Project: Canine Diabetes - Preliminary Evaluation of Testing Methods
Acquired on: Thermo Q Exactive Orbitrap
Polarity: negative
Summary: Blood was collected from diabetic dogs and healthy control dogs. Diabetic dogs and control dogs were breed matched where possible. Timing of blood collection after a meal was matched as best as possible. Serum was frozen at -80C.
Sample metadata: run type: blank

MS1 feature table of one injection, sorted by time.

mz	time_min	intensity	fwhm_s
166.9243	0.74	5.9e4	4
290.8610	0.74	5.2e4	3
138.9068	0.74	5.2e4	3
126.8809	0.74	4.9e4	2
230.9756	0.74	4.8e4	3
216.8575	0.74	2.7e4	1
92.9195	0.74	2.6e4	2
324.8139	0.74	2.2e4	2
252.9067	0.74	2.1e4	2
182.8964	0.74	1.2e5	4
158.8466	0.74	1.0e5	4
140.9938	0.74	8.4e4	2
193.8153	0.74	6.6e4	2
205.8395	0.74	5.4e4	6
213.0178	0.74	5.2e4	3
131.0133	0.74	4.8e4	2
208.9169	0.74	4.3e4	4
196.9854	0.74	4.3e4	2
274.9831	0.74	4.2e4	2
166.8330	0.74	4.1e4	3
215.9954	0.74	4.0e4	4
139.9974	0.74	3.8e4	2
273.9864	0.74	3.5e4	2
248.9865	0.74	3.3e4	2
175.0091	0.74	3.0e4	1
179.8412	0.74	2.9e4	2
92.9277	0.74	2.8e4	2
128.8780	0.74	2.5e4	3
229.9796	0.74	2.3e4	2
174.0241	0.74	2.3e4	1
143.9389	0.74	2.2e4	2
181.8380	0.74	2.0e4	2
212.9971	0.74	1.9e4	1
104.0206	0.75	1.3e5	3
131.9986	0.75	1.3e5	3
290.0156	0.75	9.6e4	2
179.0144	0.75	9.1e4	2
172.0058	0.75	7.7e4	3
260.8973	0.75	6.7e4	23
291.0118	0.75	6.7e4	2
230.9072	0.75	6.4e4	23
262.0377	0.75	6.2e4	1
178.0181	0.75	5.8e4	2
218.0307	0.75	5.3e4	2
248.0242	0.75	5.1e4	1
249.0205	0.75	4.9e4	1
289.0193	0.75	4.6e4	1
219.0272	0.75	4.5e4	2
186.9693	0.75	4.5e4	1
159.0086	0.75	4.2e4	1
127.8702	0.75	4.2e4	2
221.0255	0.75	3.5e4	1
157.8628	0.75	3.4e4	2
261.0414	0.75	3.4e4	2
174.9860	0.75	3.0e4	2
143.9148	0.75	3.0e4	14
175.0203	0.75	2.5e4	1
158.9912	0.75	2.5e4	2
118.9923	0.75	2.4e4	4
194.9892	0.75	2.3e4	2
200.0091	0.75	2.3e4	2
172.9897	0.75	2.3e4	2
206.8787	0.75	2.2e4	2
222.0251	0.75	2.1e4	2
258.0211	0.75	2.1e4	2
308.8418	0.75	2.0e4	2
244.0160	0.75	2.0e4	1
220.0120	0.75	2.0e4	2
74.9612	0.75	1.9e4	2
221.8517	0.75	7.0e4	2
151.0228	0.75	6.8e4	2
229.8819	0.75	3.8e4	2
150.0262	0.75	3.7e4	2
240.8843	0.75	3.6e4	6
263.0343	0.75	3.4e4	1
220.0290	0.75	3.4e4	1
158.0119	0.75	3.4e4	1
148.0250	0.75	3.3e4	2
248.0049	0.75	3.2e4	2
213.8529	0.75	3.1e4	2
177.8448	0.75	3.0e4	2
217.0345	0.75	2.9e4	1
215.8498	0.75	2.8e4	1
258.9707	0.75	2.7e4	1
188.9847	0.75	2.6e4	3
249.0004	0.75	2.4e4	2
185.8751	0.75	2.4e4	1
231.8791	0.75	2.1e4	2
109.0082	0.75	2.0e4	2
125.8732	0.75	6.9e4	2
196.8941	0.75	3.6e4	12
257.0244	0.75	2.3e4	2
209.8335	0.75	2.1e4	3
214.9995	0.75	2.0e4	2
155.0142	0.75	1.9e4	2
214.0142	0.76	7.5e4	3
207.8365	0.76	5.6e4	5
318.8707	0.76	5.3e4	36
308.8636	0.76	4.2e4	9
324.9001	0.76	3.2e4	7
116.9281	0.76	2.6e4	7
226.9273	0.76	2.0e4	4
299.8819	0.76	2.3e4	1
91.0260	0.76	1.9e4	11
205.9830	0.77	3.6e4	3
231.9780	0.77	8.5e4	5
336.8588	0.78	4.4e4	19
170.9741	0.78	3.3e4	3
278.9798	0.78	4.8e4	6
134.9901	0.79	3.9e4	2
171.9101	0.79	3.5e4	22
144.9431	0.79	5.2e4	41
320.8860	0.80	6.8e4	34
189.8579	0.80	6.3e4	3
233.9049	0.80	5.3e4	32
234.9035	0.80	3.1e4	2
229.9158	0.80	3.0e4	6
187.8609	0.80	1.1e5	3
92.0066	0.81	1.2e5	3
112.0039	0.81	2.4e4	5
101.0071	0.81	2.5e4	3
207.9187	0.81	2.0e4	2
450.8405	0.82	3.8e4	34
87.9251	0.83	4.1e4	32
350.8923	0.83	2.9e4	5
156.9626	0.85	2.0e4	2
368.9031	0.85	1.9e4	2
99.0084	0.85	2.8e4	9
123.9463	0.86	2.1e4	2
296.8734	0.86	2.1e4	1
172.9701	0.87	2.3e4	1
91.0261	0.90	1.9e4	8
78.9585	0.91	2.6e4	2
172.9701	0.91	2.2e4	2
103.9200	0.91	2.2e4	3
96.0087	0.92	2.3e4	4
323.9004	0.93	5.2e4	33
149.0453	0.93	1.9e4	2
88.8997	0.93	1.9e4	2
154.9741	0.96	2.3e4	2
304.9136	0.96	2.1e4	5
332.8271	0.96	3.4e4	7
100.9878	0.97	5.5e4	1
206.9725	0.97	2.2e4	4
201.8020	0.99	2.0e4	2
103.9200	0.99	1.9e4	3
152.9585	0.99	2.2e4	1
238.8915	1.01	1.9e4	2
192.9286	1.02	1.9e4	1
101.0071	1.02	2.4e4	3
125.8732	1.06	2.7e4	3
259.8160	1.06	2.0e4	1
133.0142	1.06	1.1e5	4
201.8020	1.06	1.9e4	2
88.9667	1.08	9.8e4	2
100.9879	1.09	6.4e4	26
299.9179	1.09	1.9e4	3
89.0751	1.12	2.2e4	2
350.8921	1.13	2.6e4	4
230.9556	1.14	2.1e4	2
186.9647	1.15	1.3e5	317
178.9773	1.15	4.1e4	25
166.8331	1.15	2.4e4	4
172.9702	1.15	2.2e4	3
170.9416	1.15	1.9e4	2
136.9322	1.16	2.3e4	4
88.8994	1.16	1.9e4	2
128.8780	1.19	2.3e4	3
205.8395	1.20	4.1e4	6
125.8731	1.20	2.3e4	2
268.8791	1.21	2.4e4	2
266.9446	1.21	2.3e4	4
157.0116	1.22	3.6e4	1
203.9830	1.22	2.4e4	2
188.9492	1.22	2.3e4	2
156.9627	1.22	2.2e4	1
240.8842	1.22	2.1e4	2
206.9724	1.22	2.0e4	4
123.9018	1.26	2.3e4	2
238.8582	1.26	1.9e4	1
304.9134	1.26	2.1e4	1
148.0250	1.26	2.7e4	10
116.9281	1.26	2.3e4	7
130.0145	1.27	4.9e4	9
112.0039	1.27	2.9e4	10
101.0071	1.27	2.3e4	9
103.0033	1.27	5.5e4	17
178.9491	1.28	2.5e4	2
224.9627	1.28	2.4e4	5
192.9289	1.28	2.3e4	2
310.8571	1.28	1.9e4	1
84.0087	1.30	7.5e4	17
99.0197	1.30	2.4e4	1
189.9992	1.30	2.2e4	4
374.9123	1.30	2.0e4	1
92.0250	1.30	4.0e4	24
102.0195	1.30	2.6e4	8
96.0087	1.30	2.4e4	2
115.9988	1.30	2.4e4	3
286.9331	1.30	2.3e4	1
146.0094	1.31	2.4e4	3
332.8272	1.32	2.3e4	2
312.8952	1.32	2.1e4	2
150.9827	1.35	2.1e4	2
88.8995	1.38	2.5e4	2
152.9584	1.38	2.5e4	3
206.9725	1.38	2.0e4	7
89.0750	1.38	3.2e4	1
115.0148	1.39	2.8e4	3
201.8019	1.39	2.1e4	3
154.9740	1.40	2.4e4	2
89.0765	1.40	1.9e4	3
116.9281	1.41	2.0e4	5
140.9860	1.42	1.9e4	4
99.0083	1.42	2.4e4	3
284.9175	1.44	2.9e4	4
144.9776	1.44	2.1e4	1
207.8366	1.45	4.0e4	2
88.8998	1.45	2.0e4	1
259.8159	1.46	1.9e4	2
240.8843	1.47	2.0e4	1
143.9149	1.49	1.9e4	4
202.9694	1.49	2.5e4	6
366.8615	1.49	2.1e4	3
290.9481	1.50	2.0e4	3
268.8794	1.51	2.1e4	2
299.9174	1.52	2.0e4	2
176.8885	1.52	1.9e4	2
350.8923	1.53	2.4e4	2
234.9037	1.53	2.2e4	1
224.9627	1.54	2.4e4	1
189.9991	1.54	2.2e4	1
148.0249	1.55	2.3e4	1
91.0259	1.56	2.2e4	28
89.0762	1.58	2.1e4	2
203.9831	1.58	2.0e4	3
374.9127	1.60	1.9e4	2
278.9797	1.61	2.2e4	2
91.0262	1.62	2.2e4	3
206.9725	1.62	2.1e4	3
376.8168	1.64	2.0e4	2
143.9149	1.64	1.9e4	3
140.9860	1.64	2.4e4	4
152.9585	1.64	2.3e4	3
89.0238	1.65	1.1e5	6
178.9491	1.66	2.2e4	3
171.9101	1.68	2.5e4	6
138.9067	1.69	2.4e4	4
84.0087	1.71	5.2e4	60
156.9626	1.71	2.1e4	2
424.9197	1.72	1.9e4	1
88.8996	1.72	2.3e4	3
227.9003	1.73	2.3e4	5
229.9158	1.73	2.4e4	4
91.0260	1.73	2.0e4	6
246.9705	1.75	2.0e4	5
189.9991	1.76	2.4e4	3
304.9138	1.76	2.3e4	3
284.9175	1.78	2.4e4	1
172.9702	1.78	2.2e4	4
170.9416	1.78	1.9e4	3
266.9448	1.79	2.0e4	3
100.9879	1.79	7.1e4	10
136.9323	1.79	2.5e4	1
324.8997	1.79	2.0e4	2
101.0071	1.80	2.4e4	2
128.0354	1.80	4.3e4	4
192.9289	1.80	2.0e4	2
154.9741	1.81	2.1e4	4
88.9665	1.82	1.2e5	2
207.8366	1.83	4.0e4	4
257.8189	1.83	5.8e4	126
203.9830	1.85	2.3e4	1
205.8395	1.86	3.8e4	7
259.8158	1.87	2.0e4	4
78.9585	1.87	2.2e4	1
350.8922	1.88	2.2e4	5
299.9175	1.89	2.3e4	3
290.9477	1.89	1.9e4	2
201.8018	1.91	2.2e4	1
191.0195	1.91	2.5e4	2
91.0262	1.92	2.0e4	11
171.9101	1.92	2.0e4	4
100.9878	1.92	6.2e4	3
138.9648	1.93	2.0e4	1
154.9741	1.95	2.4e4	2
233.9051	1.96	2.8e4	5
268.9526	1.96	2.2e4	4
125.8732	1.96	2.0e4	2
100.9879	1.97	7.9e4	4
208.9374	1.97	1.9e4	3
156.9625	1.98	2.0e4	5
93.0075	1.98	7.4e4	91
99.0083	1.98	2.6e4	2
143.9148	1.98	1.9e4	2
138.9067	1.99	2.1e4	2
102.0195	1.99	2.0e4	3
189.9991	1.99	2.0e4	2
170.9414	2.00	1.9e4	1
144.9434	2.00	2.7e4	5
202.9694	2.01	2.3e4	6
88.8997	2.02	2.1e4	3
334.8429	2.03	2.0e4	2
299.9173	2.04	1.9e4	2
224.9628	2.05	2.6e4	15
101.0071	2.05	2.0e4	6
115.0147	2.06	2.1e4	3
100.9879	2.06	7.3e4	6
158.8466	2.06	2.2e4	6
91.0263	2.07	1.9e4	5
366.8613	2.08	2.5e4	1
259.8157	2.08	2.1e4	1
176.9358	2.09	3.6e4	7
304.9138	2.10	2.4e4	5
238.8914	2.11	1.9e4	3
278.9798	2.11	2.3e4	2
91.0257	2.11	2.0e4	4
156.9626	2.11	2.0e4	4
203.9831	2.12	2.2e4	8
227.9002	2.13	2.0e4	1
256.9552	2.16	2.1e4	1
208.9374	2.16	1.9e4	2
172.8678	2.17	2.2e4	3
100.9878	2.19	7.6e4	9
144.9776	2.21	2.1e4	1
90.9801	2.22	2.2e4	7
152.9585	2.22	1.9e4	2
191.9308	2.22	2.4e4	2
88.8993	2.23	2.3e4	3
178.9775	2.23	2.9e4	5
89.0749	2.23	2.8e4	2
96.0087	2.23	2.2e4	3
145.9307	2.23	1.9e4	2
206.9725	2.24	1.9e4	3
268.9525	2.25	2.7e4	5
140.9859	2.25	2.1e4	6
207.9310	2.26	2.5e4	6
100.9878	2.26	7.6e4	5
99.0084	2.26	2.3e4	6
117.0191	2.27	4.2e4	3
170.9415	2.27	2.1e4	2
148.0252	2.28	2.0e4	1
178.9774	2.30	2.8e4	2
156.9625	2.31	2.0e4	4
130.0144	2.31	2.1e4	6
299.9174	2.33	2.2e4	5
238.8917	2.33	2.0e4	1
100.9878	2.33	7.2e4	10
172.8677	2.33	2.3e4	1
91.0259	2.34	2.3e4	6
144.9915	2.35	1.9e4	3
171.9101	2.36	3.2e4	1
231.9313	2.36	3.1e4	2
88.8998	2.36	2.7e4	2
156.9626	2.36	2.6e4	2
146.9232	2.36	2.4e4	2
170.9414	2.36	2.1e4	2
178.9775	2.36	3.3e4	10
233.9049	2.36	2.5e4	4
115.0148	2.38	2.5e4	4
450.8405	2.39	2.2e4	4
304.9136	2.40	2.6e4	1
278.9797	2.41	2.5e4	2
145.9307	2.45	2.2e4	3
255.8220	2.45	5.8e4	70
205.8396	2.45	3.3e4	4
99.0084	2.45	2.2e4	7
92.9276	2.45	2.0e4	3
115.0148	2.46	2.8e4	2
259.8160	2.47	2.2e4	2
268.8792	2.47	1.9e4	1
450.8405	2.48	2.4e4	2
136.9322	2.48	2.3e4	6
100.9878	2.49	7.0e4	2
132.0302	2.49	2.2e4	2
180.9990	2.50	1.9e4	1
89.0752	2.52	1.9e4	6
178.9778	2.54	2.7e4	2
88.8997	2.55	2.4e4	2
191.9310	2.55	2.1e4	4
116.9283	2.56	2.0e4	2
100.9879	2.57	8.8e4	9
130.0145	2.58	2.0e4	4
187.9048	2.58	2.1e4	3
118.9923	2.58	1.9e4	9
266.9448	2.58	2.5e4	2
207.8367	2.59	3.2e4	5
178.9778	2.61	2.6e4	7
259.8160	2.61	2.2e4	6
144.9775	2.62	2.0e4	2
87.9251	2.64	2.4e4	5
233.9051	2.64	2.4e4	4
154.9741	2.64	1.9e4	4
206.9724	2.65	2.1e4	2
136.9322	2.66	2.5e4	6
88.8996	2.67	2.1e4	3
89.0749	2.67	2.0e4	3
203.9830	2.68	2.3e4	1
222.9358	2.68	5.7e4	265
246.9705	2.68	2.2e4	8
